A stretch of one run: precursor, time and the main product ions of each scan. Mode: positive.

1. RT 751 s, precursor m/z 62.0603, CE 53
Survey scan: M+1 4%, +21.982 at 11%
peakList = {51.1501: 6, 54.8432: 7, 62.0604: 100}

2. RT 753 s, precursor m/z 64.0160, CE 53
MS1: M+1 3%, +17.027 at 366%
peakList = {64.0186: 100}

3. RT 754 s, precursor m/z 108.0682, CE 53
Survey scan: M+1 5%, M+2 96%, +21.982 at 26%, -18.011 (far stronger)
peakList = {54.0797: 34, 62.9998: 100}

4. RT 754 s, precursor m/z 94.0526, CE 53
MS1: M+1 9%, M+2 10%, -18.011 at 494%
peakList = {52.0184: 100, 53.0263: 70, 54.0487: 46, 66.9254: 53, 67.0415: 61, 76.9596: 53, 92.0012: 83}

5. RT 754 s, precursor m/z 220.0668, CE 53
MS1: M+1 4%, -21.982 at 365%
peakList = {92.0007: 49, 92.0054: 35, 177.0613: 67, 179.8145: 31, 220.0669: 100}

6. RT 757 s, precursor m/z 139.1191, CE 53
peakList = {66.9040: 5, 74.0870: 12, 77.0276: 12, 92.0018: 9, 92.0468: 7, 92.1103: 100, 93.0454: 8}

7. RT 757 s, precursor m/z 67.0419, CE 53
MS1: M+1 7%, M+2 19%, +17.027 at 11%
peakList = {50.3650: 95, 60.5623: 100}

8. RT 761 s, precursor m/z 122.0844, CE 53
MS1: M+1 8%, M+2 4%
peakList = {56.0726: 4, 59.0680: 35, 77.0913: 100, 92.0036: 8}

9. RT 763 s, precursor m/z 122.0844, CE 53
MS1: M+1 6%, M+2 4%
peakList = {56.0498: 2, 57.0338: 1, 75.0757: 100, 79.0544: 2, 95.0493: 1, 103.0544: 2, 104.0708: 2, 105.0374: 1, 105.0700: 13, 122.0846: 19}

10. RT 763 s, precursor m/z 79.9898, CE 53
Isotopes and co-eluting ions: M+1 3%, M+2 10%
peakList = {50.8232: 100, 59.2283: 90, 59.8089: 99, 60.0127: 80, 60.4017: 91, 74.5366: 92}

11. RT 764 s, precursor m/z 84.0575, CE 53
peakList = {55.1212: 40, 55.3705: 43, 56.0501: 100, 60.3479: 39, 61.8323: 48, 65.8621: 44, 73.2321: 46}

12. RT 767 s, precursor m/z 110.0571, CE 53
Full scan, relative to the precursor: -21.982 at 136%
peakList = {63.0485: 100, 69.0447: 13, 81.9604: 6, 92.0017: 11, 92.0463: 8, 110.0539: 8, 110.0606: 55}

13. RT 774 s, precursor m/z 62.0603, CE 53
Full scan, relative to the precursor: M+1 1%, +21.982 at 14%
peakList = {55.7967: 4, 58.4970: 5, 58.8417: 5, 62.0604: 100}

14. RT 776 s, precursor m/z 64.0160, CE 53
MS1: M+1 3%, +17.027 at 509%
peakList = {55.4890: 35, 56.5334: 30, 57.5197: 33, 64.0185: 100}

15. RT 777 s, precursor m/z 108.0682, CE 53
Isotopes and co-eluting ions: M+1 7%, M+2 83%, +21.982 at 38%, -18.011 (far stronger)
peakList = {62.9998: 100, 65.5130: 27, 67.4294: 24, 76.6559: 31}

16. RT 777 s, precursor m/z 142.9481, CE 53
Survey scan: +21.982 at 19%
peakList = {86.9853: 66, 97.0763: 100, 98.0598: 76, 118.9802: 74}

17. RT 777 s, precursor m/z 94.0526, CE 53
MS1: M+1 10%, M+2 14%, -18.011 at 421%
peakList = {52.0185: 72, 53.7559: 47, 54.5356: 53, 57.6190: 64, 70.2331: 47, 85.4896: 55, 92.0042: 100}

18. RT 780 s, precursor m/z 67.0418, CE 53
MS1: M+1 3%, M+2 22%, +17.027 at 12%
peakList = {66.0341: 39, 67.0293: 100}

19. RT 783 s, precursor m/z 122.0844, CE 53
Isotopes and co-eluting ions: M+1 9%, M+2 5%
peakList = {50.0377: 5, 59.0680: 24, 60.0782: 6, 77.0913: 100}

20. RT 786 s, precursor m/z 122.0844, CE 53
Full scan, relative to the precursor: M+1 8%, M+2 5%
peakList = {75.0757: 100, 79.0541: 5, 95.0495: 4, 103.0542: 2, 105.0700: 22, 122.0848: 17}

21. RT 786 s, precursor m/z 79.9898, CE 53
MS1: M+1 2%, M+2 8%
peakList = {56.3056: 73, 56.5938: 76, 57.2099: 62, 57.6912: 69, 57.9333: 70, 58.2472: 74, 62.2625: 76, 65.3179: 68, 73.6945: 100}

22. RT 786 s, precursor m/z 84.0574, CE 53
peakList = {56.0499: 100}

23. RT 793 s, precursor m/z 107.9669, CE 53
peakList = {62.9998: 100, 72.0808: 55, 92.0032: 46}

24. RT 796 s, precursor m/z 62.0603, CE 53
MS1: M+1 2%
peakList = {59.8811: 9, 62.0604: 100}

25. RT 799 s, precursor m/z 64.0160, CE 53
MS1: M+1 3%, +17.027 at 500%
peakList = {50.4158: 49, 54.1776: 50, 64.0184: 100}

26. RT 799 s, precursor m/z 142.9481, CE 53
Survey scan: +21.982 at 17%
peakList = {61.0286: 46, 63.0664: 42, 97.0764: 100, 133.0270: 43, 139.9876: 45}

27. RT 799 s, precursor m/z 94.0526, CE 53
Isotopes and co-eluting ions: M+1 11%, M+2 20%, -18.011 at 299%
peakList = {52.0188: 98, 71.0831: 56, 92.0019: 90, 94.0528: 100}

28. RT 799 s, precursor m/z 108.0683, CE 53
peakList = {62.9999: 100, 84.0481: 35, 92.0044: 100}

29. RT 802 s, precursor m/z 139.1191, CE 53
peakList = {74.0870: 11, 77.0277: 8, 78.0789: 7, 81.0978: 6, 92.0039: 9, 92.1103: 100, 117.8529: 7, 121.0402: 9}

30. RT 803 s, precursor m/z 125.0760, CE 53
peakList = {60.0568: 100, 78.0670: 96, 84.0444: 62, 104.9058: 18}

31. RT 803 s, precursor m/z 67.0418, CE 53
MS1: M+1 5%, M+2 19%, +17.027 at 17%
peakList = {52.6871: 100, 55.0534: 88}

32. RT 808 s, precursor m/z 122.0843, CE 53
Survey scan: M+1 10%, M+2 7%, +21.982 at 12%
peakList = {75.0757: 100, 79.0544: 3, 92.0023: 3, 95.0493: 1, 102.0300: 1, 105.0699: 14, 122.0847: 18}

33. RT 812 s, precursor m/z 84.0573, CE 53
peakList = {53.9880: 58, 56.0498: 100, 71.0593: 59}

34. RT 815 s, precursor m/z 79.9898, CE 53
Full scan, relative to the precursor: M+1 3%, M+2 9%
peakList = {53.0565: 76, 53.3301: 90, 57.4154: 100, 62.8348: 92, 63.4078: 91, 72.8978: 98}

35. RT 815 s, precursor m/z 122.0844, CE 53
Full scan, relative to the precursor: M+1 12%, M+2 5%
peakList = {58.8009: 6, 59.0680: 35, 61.7964: 6, 77.0913: 100, 80.1691: 6, 86.8606: 7, 92.0017: 24, 95.5577: 7}

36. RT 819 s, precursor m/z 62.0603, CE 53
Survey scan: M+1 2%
peakList = {59.8525: 8, 62.0603: 100}

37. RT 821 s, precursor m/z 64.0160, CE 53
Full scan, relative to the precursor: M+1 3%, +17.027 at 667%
peakList = {51.9114: 37, 64.0183: 100}

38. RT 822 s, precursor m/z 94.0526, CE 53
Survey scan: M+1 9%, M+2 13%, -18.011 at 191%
peakList = {52.0185: 100, 59.7295: 49, 73.1813: 44, 92.0026: 60}

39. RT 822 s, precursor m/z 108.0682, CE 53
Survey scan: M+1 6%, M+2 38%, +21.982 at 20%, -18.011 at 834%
peakList = {63.0000: 100, 86.9984: 38}

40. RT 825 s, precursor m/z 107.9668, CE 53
peakList = {62.9998: 100, 68.1318: 29, 70.1758: 32, 78.4243: 28, 85.2794: 37, 87.2793: 33, 103.7616: 34, 104.2432: 34}

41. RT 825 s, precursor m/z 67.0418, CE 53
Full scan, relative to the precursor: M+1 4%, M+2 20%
peakList = {50.5750: 100, 56.9513: 88, 59.0157: 87}

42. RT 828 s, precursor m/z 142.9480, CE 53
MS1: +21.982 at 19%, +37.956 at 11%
peakList = {50.5771: 55, 51.1844: 48, 61.0285: 100, 63.7745: 58, 68.2533: 53, 70.1068: 61, 107.8074: 56}

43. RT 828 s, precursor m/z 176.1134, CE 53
peakList = {56.9840: 10, 70.0651: 12, 92.0026: 21, 101.0696: 15, 111.0815: 48, 129.1046: 100}

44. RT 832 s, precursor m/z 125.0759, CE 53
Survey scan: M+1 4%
peakList = {53.9460: 20, 60.0568: 100, 69.8820: 20, 78.0671: 78, 78.1013: 23, 84.0446: 63, 92.0048: 58}

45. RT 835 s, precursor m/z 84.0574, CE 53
peakList = {56.0498: 100}

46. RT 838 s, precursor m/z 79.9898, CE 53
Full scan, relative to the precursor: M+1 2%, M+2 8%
peakList = {52.3859: 85, 55.7130: 96, 56.9599: 91, 64.0749: 100, 70.3778: 100}

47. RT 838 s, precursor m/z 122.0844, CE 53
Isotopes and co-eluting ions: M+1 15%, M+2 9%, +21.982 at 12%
peakList = {59.0679: 35, 63.1220: 7, 74.5753: 9, 77.0913: 100}

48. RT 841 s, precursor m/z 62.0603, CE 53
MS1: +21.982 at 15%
peakList = {58.9468: 10, 62.0603: 100}

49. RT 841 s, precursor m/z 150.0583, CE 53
peakList = {56.0499: 78, 56.9558: 16, 61.0110: 100, 79.9781: 14, 104.0532: 63, 133.0323: 41}

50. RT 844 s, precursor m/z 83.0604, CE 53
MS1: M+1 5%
peakList = {53.7943: 22, 83.0605: 100}

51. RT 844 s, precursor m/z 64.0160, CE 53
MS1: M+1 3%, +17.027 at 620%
peakList = {55.5732: 28, 64.0183: 100}

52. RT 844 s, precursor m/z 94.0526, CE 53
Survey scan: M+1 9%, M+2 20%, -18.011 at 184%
peakList = {52.0185: 100, 73.3384: 47, 80.5538: 49, 81.0921: 48}

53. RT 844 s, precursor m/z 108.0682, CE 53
peakList = {62.9998: 100, 72.0933: 31, 92.0024: 96}

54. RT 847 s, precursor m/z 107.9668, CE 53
peakList = {62.9998: 100, 80.9988: 28}

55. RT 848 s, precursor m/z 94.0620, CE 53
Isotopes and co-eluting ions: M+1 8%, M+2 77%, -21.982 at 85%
peakList = {50.9863: 54, 52.0186: 100, 59.6391: 65, 67.6369: 62, 69.7564: 69}

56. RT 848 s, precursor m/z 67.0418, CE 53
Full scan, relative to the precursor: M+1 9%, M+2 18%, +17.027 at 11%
peakList = {53.8195: 100, 59.3821: 89, 62.0374: 96}

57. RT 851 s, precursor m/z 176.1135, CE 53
peakList = {55.6403: 6, 79.8650: 6, 80.8459: 7, 98.0776: 12, 111.0811: 35, 129.1047: 100}

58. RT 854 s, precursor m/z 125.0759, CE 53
peakList = {54.9977: 19, 60.0568: 100, 78.0672: 85, 84.0445: 71, 96.0684: 38}

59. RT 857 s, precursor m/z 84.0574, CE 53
peakList = {56.0499: 100, 71.2831: 39, 80.5618: 43}

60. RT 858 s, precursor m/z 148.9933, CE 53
peakList = {51.6063: 66, 59.1467: 65, 76.5193: 91, 92.0043: 100, 116.0745: 79}

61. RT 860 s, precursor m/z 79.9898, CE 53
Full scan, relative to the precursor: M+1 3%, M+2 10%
peakList = {53.0219: 92, 55.6140: 81, 64.6313: 100, 69.5858: 100}

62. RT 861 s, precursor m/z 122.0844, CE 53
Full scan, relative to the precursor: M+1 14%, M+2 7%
peakList = {59.0267: 7, 59.0682: 27, 77.0913: 100, 92.0014: 10, 92.0958: 7}

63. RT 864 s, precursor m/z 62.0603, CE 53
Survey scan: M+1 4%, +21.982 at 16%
peakList = {50.3125: 10, 51.1022: 10, 51.9534: 10, 53.0453: 13, 58.5103: 10, 59.9156: 11, 62.0604: 100}

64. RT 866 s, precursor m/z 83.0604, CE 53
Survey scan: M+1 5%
peakList = {79.7785: 28, 83.0607: 100}

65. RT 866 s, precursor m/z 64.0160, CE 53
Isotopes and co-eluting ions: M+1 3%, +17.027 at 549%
peakList = {58.8831: 29, 64.0187: 100}

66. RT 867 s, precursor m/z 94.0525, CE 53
peakList = {50.1382: 51, 52.0186: 100, 63.4419: 53, 83.0234: 55, 91.5598: 59}

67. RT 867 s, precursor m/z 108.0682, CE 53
peakList = {57.0400: 31, 63.0000: 100, 92.0047: 36}

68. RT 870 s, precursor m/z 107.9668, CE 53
peakList = {63.0000: 100, 72.0808: 23, 73.0098: 23, 92.0031: 57}

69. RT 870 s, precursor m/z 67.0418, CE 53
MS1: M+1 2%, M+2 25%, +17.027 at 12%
peakList = {52.7810: 98, 59.9869: 100}

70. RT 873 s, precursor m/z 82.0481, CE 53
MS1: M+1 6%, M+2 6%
peakList = {55.0375: 100, 82.0481: 57}

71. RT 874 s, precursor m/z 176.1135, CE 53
peakList = {58.8377: 10, 70.4081: 9, 70.7129: 9, 92.0038: 15, 97.4670: 13, 111.0811: 34, 129.1048: 100}

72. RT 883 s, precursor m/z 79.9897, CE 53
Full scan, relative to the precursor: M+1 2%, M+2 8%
peakList = {59.2776: 75, 60.6240: 74, 70.2465: 81, 72.8867: 100}

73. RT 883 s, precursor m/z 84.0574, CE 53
peakList = {66.0201: 100}

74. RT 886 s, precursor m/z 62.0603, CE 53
peakList = {50.6182: 10, 53.7915: 8, 55.4387: 8, 62.0603: 100}

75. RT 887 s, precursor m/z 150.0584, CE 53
peakList = {56.0498: 96, 61.0110: 100, 74.9029: 12, 92.0030: 12, 104.0530: 45, 133.0317: 45}

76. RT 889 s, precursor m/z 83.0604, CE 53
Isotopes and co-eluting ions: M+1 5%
peakList = {82.7098: 31, 83.0603: 100}

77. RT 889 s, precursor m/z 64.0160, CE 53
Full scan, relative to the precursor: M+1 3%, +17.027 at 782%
peakList = {50.1137: 32, 60.4689: 28, 64.0183: 100}

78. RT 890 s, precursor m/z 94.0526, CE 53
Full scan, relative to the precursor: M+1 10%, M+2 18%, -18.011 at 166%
peakList = {52.0186: 100, 76.7895: 44, 83.9109: 41}

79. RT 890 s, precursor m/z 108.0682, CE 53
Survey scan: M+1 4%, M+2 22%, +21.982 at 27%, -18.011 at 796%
peakList = {54.1245: 42, 62.9999: 100, 66.5988: 47, 66.7900: 42, 75.5698: 42}

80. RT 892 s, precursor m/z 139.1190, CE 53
peakList = {56.0498: 7, 92.1102: 100, 121.0396: 15}

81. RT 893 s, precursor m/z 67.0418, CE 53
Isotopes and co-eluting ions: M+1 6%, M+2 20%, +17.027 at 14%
peakList = {66.0342: 53, 67.0293: 100, 67.0374: 13}

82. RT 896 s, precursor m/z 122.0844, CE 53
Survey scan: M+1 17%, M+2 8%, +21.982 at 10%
peakList = {59.0678: 37, 77.0913: 100, 92.0012: 26, 92.0061: 16}

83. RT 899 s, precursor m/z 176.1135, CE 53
peakList = {60.9316: 9, 92.0026: 14, 94.9660: 10, 111.0814: 42, 129.1049: 100}

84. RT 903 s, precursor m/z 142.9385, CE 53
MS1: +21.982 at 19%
peakList = {54.9300: 53, 61.0288: 100, 92.0040: 92, 94.1330: 79, 97.0762: 85}

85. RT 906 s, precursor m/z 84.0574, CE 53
peakList = {52.5207: 35, 56.0498: 100, 71.4169: 39}

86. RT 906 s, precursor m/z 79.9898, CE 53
peakList = {58.6456: 98, 60.3564: 100, 61.3597: 91, 66.4609: 91}

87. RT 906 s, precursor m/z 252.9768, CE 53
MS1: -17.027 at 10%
peakList = {57.9573: 45, 78.0844: 45, 92.0032: 100, 104.0054: 51, 137.9843: 96}

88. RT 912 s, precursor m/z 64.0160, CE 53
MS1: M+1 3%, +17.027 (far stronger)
peakList = {57.0023: 43, 64.0185: 100}

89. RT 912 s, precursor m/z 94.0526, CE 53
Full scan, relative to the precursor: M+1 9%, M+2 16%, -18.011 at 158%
peakList = {52.0187: 100, 65.3584: 55, 71.0166: 53, 82.1364: 55, 92.0008: 77}

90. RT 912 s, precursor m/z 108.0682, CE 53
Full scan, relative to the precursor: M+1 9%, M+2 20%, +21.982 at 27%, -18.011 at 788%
peakList = {62.9998: 100, 64.8003: 32, 79.2955: 42, 80.5293: 37}

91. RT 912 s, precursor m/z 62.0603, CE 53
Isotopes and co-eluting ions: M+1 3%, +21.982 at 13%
peakList = {59.5548: 9, 62.0604: 100}

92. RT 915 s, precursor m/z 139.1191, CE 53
peakList = {92.1103: 100, 115.8370: 9, 121.0395: 15, 123.9407: 8}

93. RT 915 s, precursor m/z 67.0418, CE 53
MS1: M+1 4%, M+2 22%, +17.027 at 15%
peakList = {50.0371: 100}

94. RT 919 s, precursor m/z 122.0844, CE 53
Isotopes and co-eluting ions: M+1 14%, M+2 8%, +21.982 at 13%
peakList = {53.2625: 11, 57.1009: 10, 59.0681: 28, 60.5169: 12, 77.0914: 100, 90.5206: 14, 110.1332: 12}

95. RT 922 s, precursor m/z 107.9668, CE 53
peakList = {62.9998: 100, 67.0418: 31}

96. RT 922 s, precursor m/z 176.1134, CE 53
peakList = {57.9071: 10, 85.0745: 13, 92.0013: 11, 111.0661: 12, 111.0814: 37, 129.1048: 100, 159.1073: 13}

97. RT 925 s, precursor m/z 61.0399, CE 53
peakList = {61.0286: 79, 61.0399: 82, 61.0844: 100}

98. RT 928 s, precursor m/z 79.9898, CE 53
peakList = {51.9075: 57, 53.0218: 100, 57.1448: 62, 59.3158: 64, 59.3380: 57, 60.5102: 61, 61.2277: 59, 71.6569: 61, 73.9244: 59}

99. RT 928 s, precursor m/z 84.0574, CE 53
peakList = {51.1898: 52, 56.0499: 100, 64.2421: 65, 70.7144: 71, 73.3978: 66, 75.7315: 73}

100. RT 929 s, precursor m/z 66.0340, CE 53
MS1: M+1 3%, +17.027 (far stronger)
peakList = {50.0316: 3, 50.3297: 3, 53.0025: 3, 56.8161: 3, 59.2375: 3, 66.0340: 100}

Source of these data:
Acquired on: Thermo Q Exactive Orbitrap
This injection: run type: pooled QC; treatment group: Quality Control; material: Duodenum; sample source: Quality Control
Data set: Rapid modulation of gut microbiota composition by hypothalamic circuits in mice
